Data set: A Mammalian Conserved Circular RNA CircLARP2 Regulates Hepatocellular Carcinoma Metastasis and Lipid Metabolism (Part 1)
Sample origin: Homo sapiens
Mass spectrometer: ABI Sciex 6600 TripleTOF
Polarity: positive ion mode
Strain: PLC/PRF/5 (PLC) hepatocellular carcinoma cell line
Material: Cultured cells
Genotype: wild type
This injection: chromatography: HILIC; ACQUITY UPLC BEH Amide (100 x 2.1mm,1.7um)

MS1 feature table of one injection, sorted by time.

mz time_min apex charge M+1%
1075.0336 18.69 3.9e6 1 68
1466.3583 18.69 3.4e6 1 118
1037.8850 18.69 3.4e6 1 69
955.8439 18.69 3.1e6 1 61
861.7429 18.69 2.5e6 1 65
1087.0341 18.69 2.5e6 1 71
960.9343 18.69 2.3e6 1 78
726.7107 18.69 2.1e6 1 66
1061.0169 18.69 2.1e6 1 79
731.6641 18.69 1.9e6 1 68
995.8963 18.71 1.9e7 1 73
882.8039 18.71 8.2e6 1 73
661.6481 18.71 4.1e6 1 50
969.8804 18.71 3.8e6 1 68
934.9168 18.71 3.7e6 1 66
1011.8695 18.71 3.4e6 1 73
887.7600 18.71 2.6e6 1 76
1435.3874 18.71 1.9e6 1 132
383.3665 18.72 1.3e7 1 31
1501.4363 18.72 2.6e6 1 111
301.2884 18.72 2.0e6 - -
381.3507 18.74 5.7e6 1 29
1056.9889 18.74 4.2e6 1 94
635.6323 18.74 3.2e6 1 42
797.7115 18.74 2.7e6 1 72
973.9349 18.74 2.6e6 - -
1475.4189 18.74 1.9e6 1 97
1030.9719 18.75 1.7e7 1 71
771.6970 18.75 1.4e7 1 59
766.7421 18.75 6.0e6 1 56
1036.9286 18.75 1.9e6 - -
1004.9548 18.77 1.4e7 1 72
701.6793 18.77 7.4e6 1 52
1516.4555 18.77 3.9e6 1 58
1000.9623 18.77 2.9e6 1 79
1521.4107 18.77 2.0e6 - -
1009.9112 18.77 1.9e6 1 74
974.9460 18.78 1.4e7 1 68
563.5389 18.78 8.7e6 1 44
979.9003 18.78 4.3e6 1 74
978.9386 18.78 4.1e6 1 55
565.5543 18.78 4.0e6 - -
1002.9790 18.78 3.6e6 1 80
664.6313 18.78 2.7e6 1 24
675.6638 18.80 2.7e7 1 48
948.9302 18.80 2.0e7 1 68
953.8854 18.80 8.7e6 1 66
1097.0193 18.80 2.5e6 1 91
931.9038 18.80 2.3e6 1 76
1071.0035 18.81 1.5e7 1 79
537.5234 18.81 8.2e6 1 40
927.8694 18.81 4.2e6 1 65
1263.1854 18.81 3.8e6 1 95
1075.9607 18.81 2.0e6 1 63
649.6481 18.83 1.8e7 1 51
922.9146 18.83 8.2e6 1 66
649.5910 18.84 1.1e7 1 46
1004.9349 18.84 6.6e6 - -
705.6521 18.84 3.6e6 1 59
1049.9439 18.84 3.3e6 1 75
621.5595 18.84 3.1e6 1 44
1548.4355 18.86 9.7e6 1 123
623.5751 18.86 6.2e6 1 47
763.7311 18.86 4.5e6 1 63
719.6901 18.86 4.2e6 1 54
1023.9279 18.86 3.9e6 1 75
745.7058 18.86 3.9e6 1 58
978.9185 18.86 3.6e6 1 72
806.7731 18.86 1.9e6 1 64
679.6374 18.86 1.8e6 1 45
1132.0755 18.88 1.5e7 1 86
992.9557 18.88 1.3e7 1 65
808.7888 18.88 4.4e6 1 71
801.6872 18.88 3.1e6 1 69
689.6794 18.88 2.8e6 1 50
243.2103 18.89 7.9e6 1 18
1522.4190 18.89 7.0e6 1 105
257.2259 18.89 6.5e6 1 19
215.1791 18.89 5.9e6 1 15
287.2727 18.89 5.8e6 1 26
259.2416 18.89 5.2e6 1 24
247.2415 18.89 3.7e6 - -
229.1946 18.89 3.6e6 1 19
203.1791 18.89 3.5e6 1 17
273.2571 18.89 3.2e6 1 29
233.2259 18.89 3.2e6 1 18
201.1634 18.89 3.0e6 1 22
313.2882 18.89 2.8e6 1 21
217.1947 18.89 2.7e6 - -
1500.4388 18.89 2.6e6 1 119
219.2103 18.89 2.5e6 1 15
962.9507 18.89 2.5e6 1 59
1108.9980 18.89 2.0e6 1 86
245.2259 18.89 2.0e6 - -
261.2572 18.89 1.9e6 - -
884.8190 18.89 1.8e6 1 87
754.7420 18.91 1.1e7 1 60
1059.0040 18.91 3.3e6 1 84
737.6926 18.91 3.0e6 1 66
1106.0597 18.91 2.6e6 1 93
